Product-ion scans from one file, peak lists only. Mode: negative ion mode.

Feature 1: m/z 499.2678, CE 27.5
# Vs [over 50%]
59.0125; 271.2277
# S [15 to 50%]
499.2673
# M [4 to 15%]
78.9577; 152.9948; 245.0422; 272.2308
# W [up to 4%]
171.0053; 227.0325

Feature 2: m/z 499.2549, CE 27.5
# Vs [over 50%]
174.0161; 293.2122
# S [15 to 50%]
75.0073; 112.9868; 142.9973; 173.0082; 309.2062; 349.2025
# M [4 to 15%]
59.0123; 71.0126; 72.9919; 135.0289; 175.0232; 379.1768

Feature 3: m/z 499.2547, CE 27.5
# Vs [over 50%]
174.0161
# S [15 to 50%]
72.9918; 75.0075; 135.0291; 142.9976; 173.0086; 293.2120
# M [4 to 15%]
61.9870; 99.0076; 112.9871; 175.0224; 349.2027; 381.2276; 449.2153

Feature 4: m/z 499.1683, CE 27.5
# Vs [over 50%]
151.0252; 263.1148
# S [15 to 50%]
283.0682
# M [4 to 15%]
108.0193; 150.0172; 165.0415; 193.0360; 219.0882; 264.1178; 291.1099; 325.0764
# W [up to 4%]
59.0124; 152.0284; 247.0833

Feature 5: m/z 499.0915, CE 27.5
# Vs [over 50%]
133.0284; 239.0708; 257.0815; 337.0385
# S [15 to 50%]
319.0279
# M [4 to 15%]
59.0125; 71.0126; 107.0491; 211.0756; 213.0914; 240.0728; 258.0851; 338.0416; 499.0853

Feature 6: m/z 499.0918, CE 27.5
# Vs [over 50%]
257.0816; 337.0385
# S [15 to 50%]
133.0284; 213.0914; 239.0709; 319.0279
# M [4 to 15%]
79.9560; 106.0412; 107.0491; 211.0758; 240.0744; 258.0854; 338.0416; 499.0894

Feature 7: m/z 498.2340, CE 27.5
# Vs [over 50%]
435.2383
# S [15 to 50%]
85.0282; 87.0076; 115.0025; 157.0134; 277.2176; 436.2419
# M [4 to 15%]
59.0125; 61.9870; 71.0567; 71.0602; 175.0255; 396.4738; 410.1623

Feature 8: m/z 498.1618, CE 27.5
# Vs [over 50%]
59.0125; 71.0125
# S [15 to 50%]
89.0232; 101.0232; 113.0233; 119.0339; 131.0364; 161.0447; 456.1508
# M [4 to 15%]
73.0281; 85.0282; 143.0346; 230.0662; 498.1604

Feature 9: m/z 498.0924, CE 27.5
# Vs [over 50%]
96.9589; 498.0924
# S [15 to 50%]
80.9639; 106.0287; 191.0554
# M [4 to 15%]
59.0125; 71.0126; 89.0232; 101.0232; 131.0341; 176.9856; 185.9860; 188.0014
# W [up to 4%]
85.0281

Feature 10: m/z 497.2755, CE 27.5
# Vs [over 50%]
497.2753
# S [15 to 50%]
59.0125; 71.0125; 73.0282; 101.0232; 293.2122; 455.2647
# M [4 to 15%]
83.0126; 85.0282; 89.0232; 113.0234; 275.2011; 437.2543
# W [up to 4%]
87.0074

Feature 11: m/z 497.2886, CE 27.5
# Vs [over 50%]
269.2484; 497.2873
# S [15 to 50%]
78.9577; 152.9949
# M [4 to 15%]
270.2521
# W [up to 4%]
227.0313; 289.1441

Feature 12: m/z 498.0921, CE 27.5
# Vs [over 50%]
96.9589; 498.0919
# S [15 to 50%]
80.9638; 106.0286; 191.0554
# M [4 to 15%]
59.0125; 71.0125; 89.0231; 101.0231; 131.0338; 176.9853; 185.9858; 188.0015
# W [up to 4%]
113.0232

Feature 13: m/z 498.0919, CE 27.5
# Vs [over 50%]
96.9588; 498.0918
# S [15 to 50%]
80.9638; 106.0286; 191.0553
# M [4 to 15%]
59.0124; 71.0125; 89.0231; 131.0339; 176.9853; 185.9859; 188.0015
# W [up to 4%]
101.0232; 149.0444

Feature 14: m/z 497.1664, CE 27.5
# Vs [over 50%]
59.0125
# W [up to 4%]
419.1495

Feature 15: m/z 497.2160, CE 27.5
# Vs [over 50%]
59.0124; 497.2119
# S [15 to 50%]
61.9869; 71.0125; 461.2386

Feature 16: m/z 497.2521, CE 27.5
# Vs [over 50%]
269.2121
# S [15 to 50%]
225.2220; 497.2516
# M [4 to 15%]
59.0125; 71.0490; 72.9919; 78.9577; 152.9947; 197.1906; 223.2062; 270.2152; 423.2750
# W [up to 4%]
227.0322; 251.2013

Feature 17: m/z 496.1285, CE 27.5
# Vs [over 50%]
113.0055; 176.0709
# S [15 to 50%]
338.1244; 416.1019
# M [4 to 15%]
417.1047
# W [up to 4%]
85.0105; 114.0095; 120.0115; 177.0745; 339.1263; 382.1158

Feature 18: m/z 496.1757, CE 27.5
# Vs [over 50%]
496.1759
# S [15 to 50%]
74.0235; 141.0660; 185.0561; 240.1060
# M [4 to 15%]
59.0125; 70.0285; 99.0553; 143.0453; 175.0243; 266.1213; 308.1324; 326.1429; 452.1866

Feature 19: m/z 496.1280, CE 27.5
# Vs [over 50%]
113.0055; 176.0707
# S [15 to 50%]
338.1243; 416.1019
# M [4 to 15%]
417.1060
# W [up to 4%]
85.0104; 114.0088; 120.0116; 177.0740; 339.1283; 382.1142

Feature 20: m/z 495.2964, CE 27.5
# Vs [over 50%]
233.1540; 403.2488; 421.2588; 477.2856; 495.2942
# S [15 to 50%]
59.0124; 125.0960; 171.1017; 207.1381; 211.1336; 249.1489; 385.2363
# M [4 to 15%]
185.1172; 478.2897

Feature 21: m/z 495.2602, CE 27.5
# Vs [over 50%]
59.0125
# S [15 to 50%]
71.0125; 73.0282; 101.0232; 435.2384; 453.2491; 495.2583
# M [4 to 15%]
83.0126; 85.0283; 89.0232; 113.0233; 151.0754; 152.0833; 291.1966

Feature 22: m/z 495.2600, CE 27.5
# Vs [over 50%]
174.0162
# S [15 to 50%]
156.0055
# M [4 to 15%]
99.0076; 113.9947; 175.0199; 395.2437; 435.2387
# W [up to 4%]
72.9917; 111.0076

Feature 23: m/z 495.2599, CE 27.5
# Vs [over 50%]
174.0161
# S [15 to 50%]
113.9947; 156.0055; 395.2437; 435.2387
# M [4 to 15%]
72.9917; 99.0075; 321.2428; 333.2438; 377.2308; 396.2480
# W [up to 4%]
111.0076; 175.0202; 436.2413

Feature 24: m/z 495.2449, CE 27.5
# Vs [over 50%]
59.0125; 103.0389
# S [15 to 50%]
215.1283
# M [4 to 15%]
71.0125; 73.0281; 101.0232; 183.1380; 197.1171; 298.0439
# W [up to 4%]
57.0333; 61.9870; 85.0283; 89.0232; 414.0912

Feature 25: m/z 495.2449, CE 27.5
# Vs [over 50%]
59.0125; 103.0389
# S [15 to 50%]
215.1283
# M [4 to 15%]
71.0125; 73.0281; 101.0232; 183.1380; 197.1171; 298.0439
# W [up to 4%]
57.0333; 61.9870; 85.0283; 89.0232; 414.0912

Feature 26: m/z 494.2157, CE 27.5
# Vs [over 50%]
152.9948
# S [15 to 50%]
78.9577; 431.2200
# M [4 to 15%]
61.9869; 96.9683; 171.0052
# W [up to 4%]
59.0124; 339.7988; 411.1818; 432.2224; 470.9667

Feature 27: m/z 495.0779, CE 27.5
# Vs [over 50%]
125.0234; 133.0282; 151.0029; 153.0186; 165.0186; 167.0344; 177.0182; 181.0128; 193.0141; 205.0135; 206.9931; 375.0335; 495.0737
# S [15 to 50%]
221.0093

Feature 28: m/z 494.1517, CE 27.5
# Vs [over 50%]
61.9870

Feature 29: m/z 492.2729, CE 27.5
# Vs [over 50%]
78.9577; 492.2729
# S [15 to 50%]
152.9948; 171.0055
# M [4 to 15%]
96.9684
# W [up to 4%]
418.2353

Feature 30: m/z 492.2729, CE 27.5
# Vs [over 50%]
78.9578; 492.2730
# S [15 to 50%]
152.9949; 171.0056
# M [4 to 15%]
96.9684

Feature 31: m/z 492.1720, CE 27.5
# Vs [over 50%]
61.9870
# M [4 to 15%]
59.0125
# W [up to 4%]
101.0235; 163.0608

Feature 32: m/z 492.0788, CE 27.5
# Vs [over 50%]
343.0458
# S [15 to 50%]
59.0125; 297.0405; 299.0561; 325.0354; 327.0510; 429.0822
# M [4 to 15%]
61.9871; 129.0184; 133.0284; 163.0027; 285.0405; 298.0470; 344.0487

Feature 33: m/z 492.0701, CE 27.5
# Vs [over 50%]
343.0456
# S [15 to 50%]
297.0401; 299.0558; 325.0350; 429.0819
# M [4 to 15%]
59.0125; 133.0285; 285.0402; 298.0453; 327.0511; 329.2325; 330.2375; 344.0488; 411.0723

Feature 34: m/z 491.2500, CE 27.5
# Vs [over 50%]
59.0125

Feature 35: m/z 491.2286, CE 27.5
# Vs [over 50%]
59.0125; 287.1651
# S [15 to 50%]
71.0125; 73.0281; 83.0489; 101.0232; 153.0910; 165.0912; 229.1233; 269.1546; 491.2257
# M [4 to 15%]
85.0282; 203.1076; 329.2336

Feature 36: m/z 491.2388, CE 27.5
# Vs [over 50%]
78.9577; 152.9948
# S [15 to 50%]
409.2359
# M [4 to 15%]
96.9684; 410.2397
# W [up to 4%]
150.9792; 171.0061; 255.2325

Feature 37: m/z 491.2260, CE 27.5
# Vs [over 50%]
78.9577; 317.2094
# S [15 to 50%]
115.0026; 175.0240; 231.0995
# M [4 to 15%]
71.0125; 112.9869; 152.9948; 174.0160; 233.1148; 318.2127; 369.2029; 387.2148; 431.2055

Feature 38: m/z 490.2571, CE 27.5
# Vs [over 50%]
78.9577; 490.2572
# S [15 to 50%]
152.9948; 171.0054
# M [4 to 15%]
96.9684; 316.1967

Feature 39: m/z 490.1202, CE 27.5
# Vs [over 50%]
61.9870
# S [15 to 50%]
59.0125
# M [4 to 15%]
71.0124; 101.0233; 165.0550; 166.8864; 386.2068; 438.2676

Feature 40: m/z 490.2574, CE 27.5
# Vs [over 50%]
78.9577; 490.2573
# S [15 to 50%]
152.9949; 171.0055; 293.2120
# M [4 to 15%]
96.9684; 316.1972
# W [up to 4%]
59.0125; 113.0958; 294.2150; 315.1938

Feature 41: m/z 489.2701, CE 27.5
# Vs [over 50%]
59.0125; 447.2597; 489.2703
# S [15 to 50%]
71.0125; 101.0231; 429.2489
# M [4 to 15%]
73.0281; 83.0124; 85.0283; 113.0232; 285.2077; 448.2630
# W [up to 4%]
111.0076; 267.1958

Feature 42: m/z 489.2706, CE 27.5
# Vs [over 50%]
489.2704
# S [15 to 50%]
59.0125; 229.1438
# M [4 to 15%]
71.0125; 85.0282; 89.0233; 101.0233; 113.0232; 155.1070; 171.1019; 211.1334; 291.1970; 309.2064; 327.2177

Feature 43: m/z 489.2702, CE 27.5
# Vs [over 50%]
59.0125; 447.2596; 489.2702
# S [15 to 50%]
71.0125; 101.0232; 429.2488
# M [4 to 15%]
73.0282; 83.0124; 85.0282; 113.0232; 285.2061; 430.2520; 448.2627
# W [up to 4%]
99.0076

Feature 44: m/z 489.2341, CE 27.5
# Vs [over 50%]
85.0282; 129.0183
# S [15 to 50%]
57.0332; 111.0076; 205.0347
# M [4 to 15%]
59.0126; 71.0125; 83.0126; 101.0233; 223.0453; 489.2311
# W [up to 4%]
55.0176; 161.0446; 283.1924

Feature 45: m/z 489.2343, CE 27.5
# Vs [over 50%]
59.0125
# W [up to 4%]
71.0126; 284.0319; 285.0408

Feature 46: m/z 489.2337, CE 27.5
# Vs [over 50%]
59.0125
# S [15 to 50%]
71.0125; 73.0282; 85.0282; 101.0232; 113.0233; 447.2210
# M [4 to 15%]
61.9870; 83.0125; 89.0229; 99.0076; 131.0342; 143.0340; 161.0446

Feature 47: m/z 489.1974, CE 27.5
# Vs [over 50%]
59.0125
# S [15 to 50%]
101.0231; 163.0602; 369.0590; 399.0706
# M [4 to 15%]
71.0125; 73.0281; 89.0232; 103.0388; 205.0709; 298.0482; 312.0612; 327.0492; 369.1908

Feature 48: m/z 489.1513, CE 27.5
# Vs [over 50%]
115.0025; 175.0239
# S [15 to 50%]
71.0125; 87.0074; 157.0133
# M [4 to 15%]
59.0125; 83.0125; 111.0076; 139.0027; 269.1293; 313.1193; 371.1248; 409.1404; 427.1503

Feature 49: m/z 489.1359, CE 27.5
# Vs [over 50%]
61.9870
# W [up to 4%]
59.0125; 71.0126; 149.0237; 175.0242; 327.1227

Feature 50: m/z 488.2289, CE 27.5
# Vs [over 50%]
211.1333
# M [4 to 15%]
71.0124; 183.1381; 212.1368; 253.1432
# W [up to 4%]
59.0124; 101.0231; 113.0231; 161.0444; 315.1931

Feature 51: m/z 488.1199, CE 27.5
# Vs [over 50%]
59.0125; 206.0451; 368.0773; 488.1201
# S [15 to 50%]
101.0232; 163.0602; 283.0610; 299.0547; 311.0559; 326.0900; 327.0512; 357.0608; 398.0876; 431.0981

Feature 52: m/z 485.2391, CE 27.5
# Vs [over 50%]
111.0076
# M [4 to 15%]
87.0075; 173.0082
# W [up to 4%]
67.0176; 112.0110

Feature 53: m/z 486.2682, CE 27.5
# Vs [over 50%]
88.0392; 337.2172
# M [4 to 15%]
338.2209; 486.2712
# W [up to 4%]
147.0799; 163.1120; 187.1131

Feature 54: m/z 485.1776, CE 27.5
# Vs [over 50%]
189.0664; 485.1770
# S [15 to 50%]
59.0125; 71.0126; 85.0283; 89.0232; 101.0232; 161.0711; 175.0868; 203.0820; 305.1138
# M [4 to 15%]
119.0340; 160.0632; 191.0188

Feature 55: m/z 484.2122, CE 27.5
# Vs [over 50%]
128.0342; 143.0452; 306.0763
# S [15 to 50%]
74.0234; 99.0552; 160.0064; 179.0453; 210.0877; 254.0781; 272.0887
# M [4 to 15%]
58.0285; 86.0234; 177.0332; 288.0655

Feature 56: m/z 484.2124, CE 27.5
# Vs [over 50%]
128.0343; 143.0452; 306.0764
# S [15 to 50%]
59.0125; 74.0235; 99.0552; 160.0065; 179.0452; 210.0876; 254.0780; 272.0890; 288.0656
# M [4 to 15%]
58.0285; 177.0332

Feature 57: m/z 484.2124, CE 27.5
# Vs [over 50%]
128.0342; 143.0452; 306.0763
# S [15 to 50%]
74.0234; 99.0551; 160.0064; 174.0160; 179.0453; 210.0877; 254.0779; 272.0887
# M [4 to 15%]
58.0285; 72.9918; 367.2138

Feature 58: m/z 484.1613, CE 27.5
# Vs [over 50%]
59.0125; 147.0441
# M [4 to 15%]
61.9871; 148.0478
# W [up to 4%]
99.9953; 110.0238; 111.0077; 174.2243; 482.4896

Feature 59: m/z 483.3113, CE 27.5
# Vs [over 50%]
275.1287; 483.3112
# S [15 to 50%]
233.0812; 371.1856
# M [4 to 15%]
111.0442; 207.0655; 208.0731; 261.1122; 276.1350
# W [up to 4%]
205.0859; 219.0650; 221.0804; 289.1454; 372.1895

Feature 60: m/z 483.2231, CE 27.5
# Vs [over 50%]
115.0025; 175.0240
# S [15 to 50%]
87.0074
# M [4 to 15%]
59.0125; 71.0124; 139.0028; 157.0130
# W [up to 4%]
75.0075; 83.0125; 99.0076; 111.0076; 176.0271; 267.1237; 365.1957

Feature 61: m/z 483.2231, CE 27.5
# Vs [over 50%]
111.0076
# M [4 to 15%]
87.0075; 173.0082
# W [up to 4%]
67.0175; 112.0110

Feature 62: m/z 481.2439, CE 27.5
# Vs [over 50%]
299.2012; 371.1860; 403.2121
# S [15 to 50%]
230.1308; 317.2119; 327.1964; 343.1901; 345.2068; 389.1963; 404.2153
# M [4 to 15%]
75.0074; 103.0024; 325.1808; 431.2071

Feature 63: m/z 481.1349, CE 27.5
# Vs [over 50%]
119.0491; 163.0391; 319.0821
# S [15 to 50%]
93.0333; 137.0233; 155.0342; 481.1355
# M [4 to 15%]
83.0490; 111.0439; 120.0524; 145.0287; 164.0421; 320.0854
# W [up to 4%]
81.0330

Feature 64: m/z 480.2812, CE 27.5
# Vs [over 50%]
61.9870
# M [4 to 15%]
283.2641
# W [up to 4%]
78.9577

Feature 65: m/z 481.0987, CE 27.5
# Vs [over 50%]
125.0233; 137.0232; 165.0182; 167.0341; 193.0135; 219.0291; 361.0545; 431.0977; 481.0982
# S [15 to 50%]
153.0182; 166.0262; 183.0292; 311.0566; 343.0410

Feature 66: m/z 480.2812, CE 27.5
# Vs [over 50%]
61.9870

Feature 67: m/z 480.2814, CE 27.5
# Vs [over 50%]
61.9870
# M [4 to 15%]
283.2640
# W [up to 4%]
78.9576

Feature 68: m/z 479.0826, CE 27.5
# Vs [over 50%]
59.0124; 125.0235; 133.0285; 151.0027; 177.0183; 181.0135; 193.0133; 205.0136; 206.9932; 207.1017; 225.1128; 243.1235; 375.0351; 479.0805

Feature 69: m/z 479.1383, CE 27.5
# Vs [over 50%]
120.9955
# M [4 to 15%]
61.9870
# W [up to 4%]
59.0126; 211.0433

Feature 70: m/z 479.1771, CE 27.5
# Vs [over 50%]
155.1068; 199.0969
# S [15 to 50%]
361.1501; 479.1771
# M [4 to 15%]
59.0126; 71.0125; 137.0962; 156.1104; 362.1525
# W [up to 4%]
73.0282; 101.0232; 177.0326; 200.1005; 317.1969

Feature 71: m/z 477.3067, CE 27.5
# Vs [over 50%]
59.0125
# S [15 to 50%]
61.9870; 343.2484
# M [4 to 15%]
91.0387; 171.1019; 344.2528
# W [up to 4%]
89.0232; 141.0114

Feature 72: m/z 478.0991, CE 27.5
# Vs [over 50%]
311.0559; 415.1032
# M [4 to 15%]
59.0125; 61.9870; 133.0284; 175.0391; 177.0183; 312.0596; 353.0664; 416.1061
# W [up to 4%]
71.0125; 85.0283; 101.0230; 325.0730

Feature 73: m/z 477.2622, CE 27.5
# Vs [over 50%]
78.9577
# S [15 to 50%]
152.9946; 171.0057
# M [4 to 15%]
96.9684; 279.2334
# W [up to 4%]
129.1023; 210.9790; 313.8079; 433.3070

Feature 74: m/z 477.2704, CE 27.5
# Vs [over 50%]
59.0125
# M [4 to 15%]
197.1179
# W [up to 4%]
359.1702

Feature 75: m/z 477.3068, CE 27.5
# Vs [over 50%]
59.0125
# S [15 to 50%]
343.2485
# M [4 to 15%]
61.9871; 417.2286
# W [up to 4%]
71.0125; 73.0282; 91.0388; 101.0233; 193.1224; 225.1491; 344.2526; 435.2379; 459.2383

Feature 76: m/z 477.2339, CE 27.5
# Vs [over 50%]
59.0125; 71.0125; 101.0232; 477.2394
# S [15 to 50%]
73.0282; 83.0126; 85.0282; 89.0231; 113.0232; 161.0446; 315.1808
# M [4 to 15%]
55.0175; 99.0075; 119.0338

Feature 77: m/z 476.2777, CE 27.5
# Vs [over 50%]
78.9577
# S [15 to 50%]
152.9948; 171.0055; 476.2781
# M [4 to 15%]
96.9684
# W [up to 4%]
279.2324

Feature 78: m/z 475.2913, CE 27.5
# Vs [over 50%]
59.0125; 71.0125; 78.9579; 89.0232; 279.2333; 295.2278
# S [15 to 50%]
101.0233; 171.1017; 179.0549; 277.2170
# M [4 to 15%]
113.0234; 119.0337; 152.9945; 296.2304

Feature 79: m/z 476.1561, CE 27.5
# Vs [over 50%]
118.0651
# S [15 to 50%]
59.0125; 71.0125; 85.0282; 101.0232; 113.0232; 151.0389; 161.0448; 252.1028
# M [4 to 15%]
73.0282; 83.0125; 99.0076; 313.0922; 476.1551

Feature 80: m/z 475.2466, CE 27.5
# Vs [over 50%]
78.9577
# S [15 to 50%]
59.0125; 152.9947; 171.0052
# M [4 to 15%]
96.9684
# W [up to 4%]
57.9434; 71.0128; 277.2168; 279.2332; 291.2325; 369.8003

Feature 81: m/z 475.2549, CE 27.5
# Vs [over 50%]
59.0125
# M [4 to 15%]
133.0284; 339.0508; 385.0562; 415.0667
# W [up to 4%]
297.0408; 299.0559; 311.0559; 313.0711; 327.0508; 367.0462; 369.0614; 397.0556; 457.0781

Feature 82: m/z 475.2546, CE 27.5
# Vs [over 50%]
59.0125
# S [15 to 50%]
133.0284; 339.0504; 367.0453; 369.0615; 385.0564; 415.0668
# M [4 to 15%]
297.0402; 299.0557; 311.0558; 313.0715; 327.0506; 397.0564; 457.0768

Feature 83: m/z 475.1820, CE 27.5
# Vs [over 50%]
269.1028; 415.1606
# S [15 to 50%]
59.0125; 71.0125; 73.0282; 85.0282; 101.0232; 113.0232; 161.0446
# M [4 to 15%]
83.0126; 99.0076; 355.0439; 385.0565; 416.1640

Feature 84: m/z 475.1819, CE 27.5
# Vs [over 50%]
179.0705
# S [15 to 50%]
59.0125; 146.0363; 164.0468
# M [4 to 15%]
161.0593; 180.0742
# W [up to 4%]
71.0125; 71.1022; 161.0457

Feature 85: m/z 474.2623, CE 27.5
# Vs [over 50%]
78.9577; 474.2622
# S [15 to 50%]
152.9949; 171.0055
# M [4 to 15%]
96.9684; 277.2172

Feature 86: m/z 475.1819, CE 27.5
# Vs [over 50%]
59.0125; 179.0705
# S [15 to 50%]
146.0363; 164.0471; 167.0342; 167.0706; 475.1867
# M [4 to 15%]
71.0125; 101.0231; 113.0234; 123.0440; 161.0458; 161.0597; 329.1231

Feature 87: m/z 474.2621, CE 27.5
# Vs [over 50%]
78.9577; 474.2622
# S [15 to 50%]
152.9948; 171.0055
# M [4 to 15%]
96.9684

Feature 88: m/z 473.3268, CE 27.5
# Vs [over 50%]
109.0647; 429.3368; 473.3267
# S [15 to 50%]
357.3159; 385.3471
# M [4 to 15%]
69.0332; 107.0490; 355.3009; 358.3190; 411.3257; 430.3403
# W [up to 4%]
110.0679; 317.2851; 386.3501

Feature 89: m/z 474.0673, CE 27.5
# Vs [over 50%]
59.0125; 411.0718
# S [15 to 50%]
71.0125; 133.0284; 285.0403; 297.0405; 313.0348; 337.0350; 351.0503; 367.0815
# M [4 to 15%]
101.0235; 189.0551; 311.2232; 412.0766

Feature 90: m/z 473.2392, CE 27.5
# Vs [over 50%]
59.0125
# M [4 to 15%]
309.0406; 413.0871
# W [up to 4%]
71.0125; 73.0281; 101.0233; 133.0283; 327.0490

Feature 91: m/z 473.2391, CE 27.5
# Vs [over 50%]
59.0125

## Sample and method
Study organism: Passiflora edulis
Mass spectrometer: Q Exactive
Data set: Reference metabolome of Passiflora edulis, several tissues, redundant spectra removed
